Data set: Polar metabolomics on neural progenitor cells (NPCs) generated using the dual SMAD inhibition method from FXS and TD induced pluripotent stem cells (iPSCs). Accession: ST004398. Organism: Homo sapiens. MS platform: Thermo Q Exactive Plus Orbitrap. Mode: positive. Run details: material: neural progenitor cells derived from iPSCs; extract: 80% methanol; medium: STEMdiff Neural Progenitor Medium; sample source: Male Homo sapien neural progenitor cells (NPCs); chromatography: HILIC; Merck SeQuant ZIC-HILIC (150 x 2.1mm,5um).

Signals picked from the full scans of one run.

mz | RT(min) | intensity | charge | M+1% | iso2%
78.956 | 7.08 | 6.2e4 | - | - | -
176.143 | 7.08 | 5.5e4 | - | - | -
200.143 | 7.08 | 5.1e4 | - | - | -
230.027 | 7.08 | 4.8e4 | - | - | -
222.149 | 7.08 | 4.6e4 | - | - | -
113.060 | 7.08 | 4.1e4 | - | - | -
230.175 | 7.08 | 4.0e4 | - | - | -
107.071 | 7.08 | 4.0e4 | - | - | -
125.038 | 7.10 | 1.8e5 | - | - | -
165.051 | 7.10 | 1.6e5 | - | - | -
177.051 | 7.10 | 6.9e4 | - | - | -
158.165 | 7.10 | 5.4e4 | - | - | -
192.979 | 7.10 | 5.2e4 | - | - | -
371.113 | 7.13 | 1.9e5 | - | - | -
89.035 | 7.13 | 1.0e5 | - | - | -
416.373 | 7.13 | 8.2e4 | - | - | -
708.510 | 7.13 | 6.5e4 | - | - | -
406.985 | 7.13 | 6.5e4 | - | - | -
120.102 | 7.13 | 6.4e4 | - | - | -
146.126 | 7.13 | 5.8e4 | - | - | -
225.196 | 7.13 | 5.1e4 | - | - | -
243.033 | 7.13 | 5.0e4 | - | - | -
244.079 | 7.15 | 1.2e5 | - | - | -
810.133 | 7.15 | 9.2e4 | - | - | -
161.111 | 7.15 | 8.6e4 | - | - | -
232.043 | 7.15 | 7.6e4 | - | - | -
356.094 | 7.15 | 6.9e4 | - | - | -
307.026 | 7.15 | 6.3e4 | - | - | -
385.003 | 7.15 | 5.9e4 | - | - | -
237.196 | 7.15 | 5.9e4 | - | - | -
248.124 | 7.15 | 5.3e4 | - | - | -
106.087 | 7.15 | 5.3e4 | - | - | -
140.002 | 7.15 | 4.7e4 | - | - | -
226.180 | 7.15 | 4.5e4 | - | - | -
364.117 | 7.15 | 4.3e4 | - | - | -
164.082 | 7.18 | 1.0e5 | - | - | -
249.108 | 7.18 | 7.2e4 | - | - | -
448.290 | 7.18 | 6.8e4 | - | - | -
141.077 | 7.18 | 6.2e4 | - | - | -
116.053 | 7.18 | 6.1e4 | - | - | -
